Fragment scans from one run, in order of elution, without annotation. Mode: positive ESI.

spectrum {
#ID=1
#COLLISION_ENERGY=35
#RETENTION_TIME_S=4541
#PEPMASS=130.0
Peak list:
ion 129.9: 100
ion 83.9: 26
ion 109.9: 4
ion 121.4: 2
ion 112.0: 1
ion 101.9: 1
}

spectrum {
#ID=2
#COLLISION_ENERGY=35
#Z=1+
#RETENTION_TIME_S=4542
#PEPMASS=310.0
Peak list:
ion 309.9: 100
ion 281.8: 94
ion 267.9: 44
ion 245.9: 38
ion 243.9: 17
ion 203.9: 9
ion 247.0: 6
ion 201.9: 5
ion 292.0: 5
ion 209.0: 3
ion 245.0: 3
}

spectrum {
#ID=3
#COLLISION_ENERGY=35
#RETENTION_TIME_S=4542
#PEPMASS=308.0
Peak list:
ion 307.9: 100
ion 279.9: 88
ion 243.9: 50
ion 265.8: 37
ion 201.8: 11
ion 245.1: 7
ion 290.0: 6
ion 208.0: 5
ion 174.8: 3
ion 209.1: 3
}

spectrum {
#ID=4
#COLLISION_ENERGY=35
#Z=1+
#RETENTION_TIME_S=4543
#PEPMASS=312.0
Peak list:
ion 283.9: 100
ion 312.0: 96
ion 269.9: 39
ion 246.0: 28
ion 293.9: 12
ion 247.9: 10
ion 203.9: 10
ion 247.2: 6
ion 205.8: 5
ion 210.0: 4
ion 249.1: 4
ion 294.9: 3
ion 267.1: 3
ion 211.1: 3
}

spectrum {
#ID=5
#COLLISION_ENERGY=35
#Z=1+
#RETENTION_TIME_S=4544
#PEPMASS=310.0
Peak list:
ion 309.9: 100
ion 281.9: 94
ion 267.8: 41
ion 245.9: 38
ion 244.0: 18
ion 203.9: 8
ion 292.0: 6
ion 246.9: 5
ion 202.0: 4
ion 245.1: 4
ion 207.9: 3
ion 209.0: 3
}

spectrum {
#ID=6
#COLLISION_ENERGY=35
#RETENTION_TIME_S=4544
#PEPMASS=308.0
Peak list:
ion 307.9: 100
ion 279.9: 91
ion 244.0: 56
ion 265.9: 43
ion 201.8: 16
ion 245.0: 7
ion 290.0: 6
ion 209.0: 4
ion 208.0: 4
}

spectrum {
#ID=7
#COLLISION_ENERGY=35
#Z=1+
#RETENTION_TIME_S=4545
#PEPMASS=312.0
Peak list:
ion 311.9: 100
ion 283.9: 99
ion 269.8: 37
ion 245.9: 32
ion 293.9: 18
ion 248.0: 13
ion 203.9: 10
ion 247.0: 8
ion 205.8: 5
ion 267.1: 4
}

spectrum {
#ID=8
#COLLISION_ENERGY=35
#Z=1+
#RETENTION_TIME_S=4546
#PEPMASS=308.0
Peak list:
ion 307.9: 100
ion 279.9: 94
ion 243.9: 47
ion 265.8: 41
ion 201.9: 13
ion 290.1: 7
ion 245.1: 6
ion 208.0: 4
ion 209.1: 4
}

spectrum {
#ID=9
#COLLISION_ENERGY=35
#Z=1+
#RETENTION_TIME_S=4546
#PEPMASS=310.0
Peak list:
ion 309.9: 100
ion 281.9: 92
ion 267.9: 34
ion 245.9: 33
ion 244.0: 20
ion 203.9: 9
ion 247.0: 5
ion 292.0: 4
ion 202.0: 4
ion 208.0: 3
ion 244.9: 3
}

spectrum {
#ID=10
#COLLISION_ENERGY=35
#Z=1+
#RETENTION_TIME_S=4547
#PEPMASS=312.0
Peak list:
ion 283.8: 100
ion 312.0: 88
ion 269.9: 39
ion 245.9: 29
ion 247.9: 18
ion 293.9: 12
ion 203.9: 8
ion 294.9: 7
ion 205.8: 6
ion 247.0: 4
ion 285.0: 4
ion 271.0: 4
ion 114.0: 3
ion 182.0: 3
ion 276.0: 3
}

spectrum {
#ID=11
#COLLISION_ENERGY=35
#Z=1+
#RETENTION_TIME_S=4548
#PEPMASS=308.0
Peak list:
ion 279.9: 100
ion 307.9: 97
ion 243.9: 53
ion 265.9: 40
ion 202.0: 12
ion 245.0: 7
ion 290.1: 7
ion 208.9: 5
ion 208.1: 3
}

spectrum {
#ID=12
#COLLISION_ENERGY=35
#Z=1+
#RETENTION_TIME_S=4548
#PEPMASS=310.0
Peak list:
ion 309.9: 100
ion 281.9: 92
ion 267.8: 44
ion 245.9: 32
ion 243.9: 18
ion 203.8: 9
ion 201.9: 5
ion 292.2: 4
}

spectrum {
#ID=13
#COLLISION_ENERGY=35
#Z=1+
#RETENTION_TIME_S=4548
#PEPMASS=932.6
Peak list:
ion 591.1: 100
ion 573.5: 53
ion 335.2: 40
ion 313.3: 25
ion 752.0: 8
ion 735.1: 5
ion 752.7: 5
ion 590.0: 4
ion 261.2: 4
ion 717.1: 4
}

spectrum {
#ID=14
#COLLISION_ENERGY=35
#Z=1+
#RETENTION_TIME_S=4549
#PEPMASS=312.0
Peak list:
ion 312.0: 100
ion 284.0: 96
ion 269.8: 46
ion 245.8: 30
ion 248.1: 22
ion 294.1: 9
ion 203.9: 7
ion 247.1: 6
ion 205.9: 5
ion 211.0: 4
ion 295.1: 4
ion 113.9: 4
}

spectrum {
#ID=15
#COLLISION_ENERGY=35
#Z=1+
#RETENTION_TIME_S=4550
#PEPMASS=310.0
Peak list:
ion 309.9: 100
ion 281.9: 96
ion 245.9: 40
ion 267.9: 39
ion 243.9: 18
ion 203.9: 10
ion 201.9: 6
ion 247.0: 5
ion 291.9: 4
ion 208.9: 3
}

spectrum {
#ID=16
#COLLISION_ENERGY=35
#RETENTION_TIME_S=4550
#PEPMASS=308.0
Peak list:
ion 308.0: 100
ion 279.9: 85
ion 243.9: 54
ion 265.8: 42
ion 201.9: 13
ion 245.0: 8
ion 290.1: 6
ion 208.0: 5
ion 209.1: 4
ion 174.9: 3
}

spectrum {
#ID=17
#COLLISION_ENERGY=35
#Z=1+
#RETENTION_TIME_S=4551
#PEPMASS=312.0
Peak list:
ion 311.9: 100
ion 284.0: 90
ion 269.9: 42
ion 245.9: 35
ion 248.0: 16
ion 294.0: 15
ion 203.9: 10
ion 247.0: 7
ion 209.9: 5
ion 205.9: 5
ion 295.0: 4
ion 248.8: 4
ion 211.0: 3
ion 156.0: 3
ion 241.8: 3
}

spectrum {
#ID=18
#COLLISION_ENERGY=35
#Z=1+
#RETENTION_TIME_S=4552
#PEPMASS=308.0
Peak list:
ion 307.9: 100
ion 279.9: 87
ion 243.9: 50
ion 265.8: 42
ion 201.9: 15
ion 290.1: 7
ion 244.9: 6
ion 209.0: 4
ion 208.0: 3
ion 280.9: 3
}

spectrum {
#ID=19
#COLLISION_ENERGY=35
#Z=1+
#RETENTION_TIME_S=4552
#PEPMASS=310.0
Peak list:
ion 281.9: 100
ion 309.9: 100
ion 267.8: 43
ion 245.9: 33
ion 244.0: 16
ion 203.9: 9
ion 201.9: 5
ion 245.1: 5
ion 292.0: 5
ion 246.9: 4
ion 209.1: 3
}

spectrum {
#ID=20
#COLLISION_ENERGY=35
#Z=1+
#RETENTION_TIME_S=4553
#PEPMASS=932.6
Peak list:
ion 592.3: 100
ion 591.4: 78
ion 313.2: 21
ion 335.3: 20
ion 437.0: 18
ion 873.4: 17
ion 314.1: 16
ion 574.7: 15
ion 916.3: 13
ion 334.6: 13
ion 507.9: 12
ion 901.8: 11
ion 736.3: 11
ion 587.3: 11
ion 906.3: 10
ion 537.3: 8
ion 490.4: 8
ion 715.1: 8
ion 573.8: 7
ion 649.2: 7
ion 675.5: 7
ion 413.2: 6
ion 336.0: 6
ion 609.3: 6
ion 260.9: 6
ion 837.4: 6
ion 761.4: 6
ion 753.9: 5
ion 573.2: 5
ion 791.0: 4
ion 325.2: 4
ion 457.3: 4
ion 758.3: 4
ion 527.2: 4
ion 705.9: 4
ion 405.1: 3
}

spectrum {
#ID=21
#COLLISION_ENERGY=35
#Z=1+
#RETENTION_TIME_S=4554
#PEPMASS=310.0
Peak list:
ion 310.0: 100
ion 281.9: 86
ion 267.9: 41
ion 245.9: 34
ion 243.9: 16
ion 203.9: 8
ion 292.0: 5
ion 247.0: 4
ion 201.9: 3
ion 208.0: 3
}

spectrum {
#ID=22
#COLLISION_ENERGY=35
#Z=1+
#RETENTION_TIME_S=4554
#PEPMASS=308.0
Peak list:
ion 307.9: 100
ion 279.8: 93
ion 243.9: 50
ion 265.8: 39
ion 201.8: 15
ion 245.0: 6
ion 290.1: 6
ion 209.0: 5
ion 207.9: 4
ion 281.0: 3
}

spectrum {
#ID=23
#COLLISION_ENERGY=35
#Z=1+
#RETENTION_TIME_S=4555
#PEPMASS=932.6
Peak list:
ion 592.4: 100
ion 591.2: 87
ion 729.8: 19
ion 574.3: 16
ion 472.0: 15
ion 480.2: 12
ion 779.0: 11
ion 718.8: 10
ion 313.9: 10
ion 331.4: 10
ion 336.1: 10
ion 752.6: 10
ion 313.1: 9
ion 316.9: 9
ion 855.3: 8
ion 462.5: 6
ion 335.0: 6
ion 691.2: 6
ion 325.1: 5
ion 625.1: 4
ion 787.2: 4
ion 510.1: 4
ion 312.5: 4
ion 790.5: 3
ion 789.0: 3
ion 601.2: 3
}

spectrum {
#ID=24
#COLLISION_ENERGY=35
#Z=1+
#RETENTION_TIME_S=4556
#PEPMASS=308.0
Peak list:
ion 307.9: 100
ion 279.9: 84
ion 243.9: 55
ion 265.8: 41
ion 201.8: 13
ion 245.0: 8
ion 290.0: 6
ion 209.0: 4
ion 208.0: 4
ion 174.9: 4
}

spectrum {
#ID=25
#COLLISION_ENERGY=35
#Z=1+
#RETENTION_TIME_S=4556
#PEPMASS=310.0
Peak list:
ion 309.9: 100
ion 281.9: 100
ion 245.8: 39
ion 267.8: 37
ion 243.9: 15
ion 203.8: 9
ion 247.0: 6
ion 201.9: 5
ion 292.0: 4
ion 208.0: 3
}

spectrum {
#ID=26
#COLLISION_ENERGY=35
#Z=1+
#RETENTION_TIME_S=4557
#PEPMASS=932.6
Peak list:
ion 592.3: 100
ion 574.4: 80
ion 336.4: 28
ion 573.3: 24
ion 317.2: 23
ion 313.4: 22
ion 335.3: 21
ion 377.1: 20
ion 915.6: 15
ion 314.3: 15
ion 591.0: 12
ion 762.2: 12
ion 753.8: 11
ion 731.4: 11
ion 875.3: 5
ion 433.4: 4
ion 736.6: 4
ion 279.0: 4
ion 858.3: 4
ion 318.2: 3
ion 748.6: 3
ion 617.3: 3
ion 527.5: 3
}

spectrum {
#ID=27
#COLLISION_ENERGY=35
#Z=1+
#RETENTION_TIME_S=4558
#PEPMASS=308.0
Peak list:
ion 307.9: 100
ion 279.9: 92
ion 243.9: 53
ion 265.9: 41
ion 201.9: 16
ion 290.0: 8
ion 245.0: 6
ion 208.1: 4
ion 209.1: 4
}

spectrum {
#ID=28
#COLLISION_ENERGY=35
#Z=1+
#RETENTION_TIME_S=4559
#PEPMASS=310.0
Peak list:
ion 309.9: 100
ion 281.9: 93
ion 267.9: 43
ion 245.9: 39
ion 243.9: 17
ion 203.8: 9
ion 247.0: 5
ion 292.1: 4
ion 202.0: 3
ion 208.0: 3
}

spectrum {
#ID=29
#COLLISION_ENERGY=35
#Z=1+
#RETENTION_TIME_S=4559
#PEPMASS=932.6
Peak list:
ion 592.2: 100
ion 591.0: 46
ion 574.3: 34
ion 313.3: 24
ion 336.1: 23
ion 335.2: 20
ion 573.4: 20
ion 518.3: 10
ion 745.4: 9
ion 923.7: 9
ion 736.3: 8
ion 735.3: 8
ion 873.5: 7
ion 351.5: 7
ion 805.3: 7
ion 834.3: 5
ion 314.3: 5
ion 915.0: 5
ion 558.3: 5
ion 753.3: 4
ion 480.5: 4
ion 722.7: 4
ion 691.5: 4
ion 318.6: 4
ion 689.4: 3
ion 295.2: 3
ion 317.1: 3
ion 887.6: 3
}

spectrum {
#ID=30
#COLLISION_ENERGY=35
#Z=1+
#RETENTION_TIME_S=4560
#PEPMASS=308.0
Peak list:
ion 307.9: 100
ion 279.8: 92
ion 243.9: 48
ion 265.8: 36
ion 201.9: 13
ion 290.1: 8
ion 245.0: 8
ion 209.0: 5
ion 208.0: 4
ion 281.1: 3
ion 174.9: 3
}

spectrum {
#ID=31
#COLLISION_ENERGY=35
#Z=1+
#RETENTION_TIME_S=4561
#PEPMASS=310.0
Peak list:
ion 309.9: 100
ion 281.9: 92
ion 267.9: 45
ion 245.9: 35
ion 243.9: 15
ion 203.9: 9
ion 247.0: 5
ion 201.9: 5
ion 292.1: 3
}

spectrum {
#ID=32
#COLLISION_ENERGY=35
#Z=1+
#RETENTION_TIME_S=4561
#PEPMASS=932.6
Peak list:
ion 592.1: 100
ion 591.1: 52
ion 736.5: 30
ion 573.5: 19
ion 313.2: 19
ion 831.3: 17
ion 915.5: 17
ion 574.4: 16
ion 336.4: 13
ion 334.9: 9
ion 535.3: 9
ion 885.3: 7
ion 314.2: 6
ion 753.5: 5
ion 606.1: 4
ion 774.9: 4
ion 857.2: 4
ion 649.3: 4
ion 609.0: 4
ion 261.6: 4
ion 310.0: 3
ion 805.9: 3
}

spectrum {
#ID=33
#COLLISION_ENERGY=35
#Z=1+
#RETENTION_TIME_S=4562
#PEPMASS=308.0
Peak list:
ion 307.9: 100
ion 279.8: 86
ion 243.9: 53
ion 265.8: 38
ion 201.9: 14
ion 244.9: 7
ion 290.1: 6
ion 207.9: 5
ion 209.0: 3
}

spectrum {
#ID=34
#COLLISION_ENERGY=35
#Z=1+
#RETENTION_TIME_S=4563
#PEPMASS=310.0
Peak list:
ion 309.9: 100
ion 282.0: 84
ion 267.8: 39
ion 245.9: 36
ion 243.9: 14
ion 203.9: 9
ion 201.9: 5
ion 292.0: 4
ion 247.0: 3
}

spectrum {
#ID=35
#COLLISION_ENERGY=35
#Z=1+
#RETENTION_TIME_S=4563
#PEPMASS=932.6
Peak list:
ion 592.3: 100
ion 591.4: 92
ion 574.5: 56
ion 573.5: 29
ion 313.2: 24
ion 335.2: 21
ion 599.1: 19
ion 261.3: 13
ion 915.5: 11
ion 718.6: 11
ion 459.4: 10
ion 314.1: 10
ion 279.3: 8
ion 325.1: 7
ion 914.6: 7
ion 754.1: 7
ion 297.0: 5
ion 859.2: 5
ion 498.3: 4
ion 676.6: 4
ion 747.3: 4
ion 713.4: 4
ion 317.3: 4
ion 872.5: 3
ion 601.7: 3
}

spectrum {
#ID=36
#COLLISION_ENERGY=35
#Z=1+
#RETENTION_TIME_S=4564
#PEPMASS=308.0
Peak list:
ion 307.9: 100
ion 279.8: 95
ion 243.9: 55
ion 265.9: 42
ion 201.9: 14
ion 245.0: 8
ion 290.2: 7
ion 209.0: 4
ion 208.0: 3
ion 175.0: 3
}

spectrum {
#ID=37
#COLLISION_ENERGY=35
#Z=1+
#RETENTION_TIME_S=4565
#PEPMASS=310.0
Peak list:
ion 309.9: 100
ion 281.9: 86
ion 267.9: 39
ion 246.0: 33
ion 243.9: 17
ion 203.8: 9
ion 246.9: 5
ion 201.9: 5
ion 292.2: 5
ion 245.3: 4
ion 208.0: 3
}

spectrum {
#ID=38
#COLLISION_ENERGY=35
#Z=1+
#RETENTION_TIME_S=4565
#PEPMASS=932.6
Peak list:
ion 592.3: 100
ion 591.6: 60
ion 573.5: 37
ion 903.2: 35
ion 313.9: 33
ion 569.2: 31
ion 431.2: 28
ion 574.3: 25
ion 336.3: 21
ion 816.7: 20
ion 700.6: 15
ion 875.4: 14
ion 778.4: 13
ion 815.9: 13
ion 753.4: 13
ion 843.8: 13
ion 335.1: 11
ion 617.4: 11
ion 479.4: 11
ion 376.6: 9
ion 760.4: 9
ion 744.1: 8
ion 736.3: 8
ion 592.9: 7
ion 562.7: 7
ion 855.3: 7
ion 549.1: 6
ion 601.4: 6
ion 758.6: 6
ion 831.4: 6
ion 916.0: 5
ion 801.2: 5
ion 380.4: 4
ion 887.7: 4
ion 873.2: 3
}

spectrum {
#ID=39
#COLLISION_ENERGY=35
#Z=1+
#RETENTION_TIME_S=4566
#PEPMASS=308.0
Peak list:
ion 307.8: 100
ion 279.9: 86
ion 243.9: 52
ion 265.8: 42
ion 202.0: 16
ion 290.1: 8
ion 245.0: 7
ion 208.0: 4
ion 209.0: 4
ion 175.0: 3
ion 280.9: 3
}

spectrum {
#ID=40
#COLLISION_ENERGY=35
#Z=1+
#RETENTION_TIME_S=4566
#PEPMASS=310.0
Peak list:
ion 309.9: 100
ion 281.9: 91
ion 267.8: 42
ion 245.9: 33
ion 244.0: 16
ion 203.9: 8
ion 246.9: 5
ion 292.1: 4
ion 202.0: 3
ion 209.1: 3
}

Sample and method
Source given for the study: Solanum lycopersicum
Instrument: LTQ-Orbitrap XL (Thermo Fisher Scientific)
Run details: organism: Solanum lycopersicum; isolate: KTP001; tissue: fruit
Project: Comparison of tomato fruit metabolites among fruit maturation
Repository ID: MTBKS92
